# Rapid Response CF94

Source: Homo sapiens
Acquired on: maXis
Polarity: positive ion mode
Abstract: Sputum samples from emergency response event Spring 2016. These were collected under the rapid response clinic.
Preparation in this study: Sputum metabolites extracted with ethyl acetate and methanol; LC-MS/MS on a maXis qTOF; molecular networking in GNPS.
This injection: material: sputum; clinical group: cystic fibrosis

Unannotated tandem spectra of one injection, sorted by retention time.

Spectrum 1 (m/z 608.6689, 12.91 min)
282.312 999
520.582 322
283.313 294
268.294 199
254.280 194
608.665 112
255.284 102
492.543 91
454.493 90
123.046 86
184.979 77
555.605 76
352.398 74
266.287 73
297.369 72
363.174 70
270.982 69
538.590 66
111.118 65
522.612 63
168.102 62
270.312 62
353.149 62
141.152 59
177.092 59
193.004 59
195.172 59
240.270 59
289.142 58
455.504 57
271.286 56
295.142 56
435.285 55
282.054 54
296.294 54
339.374 54

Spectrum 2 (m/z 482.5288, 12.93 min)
482.530 999
254.285 407
480.509 171
258.280 166
124.093 155
230.242 152
115.912 148
255.282 145
179.143 129
199.224 123
151.118 122
337.197 122
282.321 118
138.061 116
286.305 116
240.264 113
242.277 111
423.432 109
118.967 107
480.541 107
157.034 100
193.081 99
217.041 99
258.326 99
181.079 97
235.131 97
304.123 97
436.483 97
317.165 95
96.092 93
211.099 92
255.113 92
293.134 92
345.230 92
176.073 90
361.173 90

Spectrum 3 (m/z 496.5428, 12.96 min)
496.545 999
494.566 863
268.299 201
158.963 127
179.100 122
151.078 118
349.230 114
183.067 113
168.051 111
494.327 109
235.131 108
235.101 104
93.075 100
210.081 98
270.312 98
287.303 98
335.192 98
363.133 98
203.099 95
213.129 95
140.141 93
351.128 91
478.552 91
282.312 90
111.116 88
244.258 88
309.117 88
394.443 88
277.136 87
436.166 87
69.890 85
252.128 83
277.182 83
98.076 80
120.972 80
223.100 78

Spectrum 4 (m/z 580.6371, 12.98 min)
282.312 999
254.282 993
492.548 535
268.297 482
283.318 316
338.383 287
520.565 284
580.629 275
286.311 251
199.236 228
99.043 225
511.730 222
562.590 219
207.092 213
478.537 213
494.563 213
450.532 210
415.363 207
145.070 195
217.128 195
447.264 192
275.163 189
479.161 189
284.285 183
380.412 183
329.148 177
464.546 177
337.152 174
255.115 171
296.331 171
124.087 168
253.815 168
465.545 168
135.002 163
243.246 160
449.360 160

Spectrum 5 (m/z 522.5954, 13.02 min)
522.597 999
254.280 719
282.315 437
123.041 138
519.526 118
255.283 111
286.303 102
236.089 101
113.073 94
194.013 93
120.965 91
109.099 90
465.278 90
173.194 82
137.096 81
247.872 79
255.103 79
278.189 79
305.163 79
227.253 78
237.138 78
482.222 75
479.406 74
103.028 73
473.393 73
296.325 71
353.177 71
467.388 71
493.549 71
520.271 71
237.112 70
258.278 70
320.291 70
226.251 69
492.545 67
192.179 66

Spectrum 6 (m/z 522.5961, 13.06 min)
522.598 999
254.282 320
282.312 251
477.819 192
96.090 164
181.080 161
191.106 159
413.090 159
233.106 157
120.991 147
362.088 142
157.046 135
240.266 133
344.167 133
430.381 130
175.148 128
288.990 128
519.327 128
283.117 126
109.066 123
109.101 123
141.048 123
255.281 121
335.079 121
447.173 121
116.998 119
200.236 119
359.132 119
476.330 116
492.547 116
157.098 114
167.978 114
226.251 114
268.289 114
477.301 114
207.133 112

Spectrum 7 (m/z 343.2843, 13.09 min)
184.071 999
264.265 869
185.075 554
281.254 250
265.272 202
235.091 154
158.965 145
127.005 139
166.062 139
207.007 139
244.069 139
96.080 135
217.920 135
254.129 126
324.066 126
120.985 122
202.134 122
217.076 122
245.104 119
341.248 119
197.081 117
218.102 117
180.169 115
102.114 113
284.121 111
307.267 111
325.309 109
341.143 106
133.063 104
269.140 104
188.065 100
240.221 96
256.266 96
284.172 96
167.093 93
208.204 91

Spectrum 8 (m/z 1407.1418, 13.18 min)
184.073 999
703.573 656
704.574 531
725.556 220
726.558 188
1407.133 147
364.262 138
594.482 123
793.529 119
104.104 117
887.625 112
1233.110 108
900.880 106
958.708 106
1265.361 106
757.523 101
743.604 99
596.165 97
778.544 93
185.079 91
730.496 91
186.034 86
705.586 86
730.534 86
615.456 84
707.964 84
727.560 84
810.603 84
889.604 84
607.336 82
366.142 76
548.475 76
1134.497 76
61.047 69
119.081 69
944.635 67
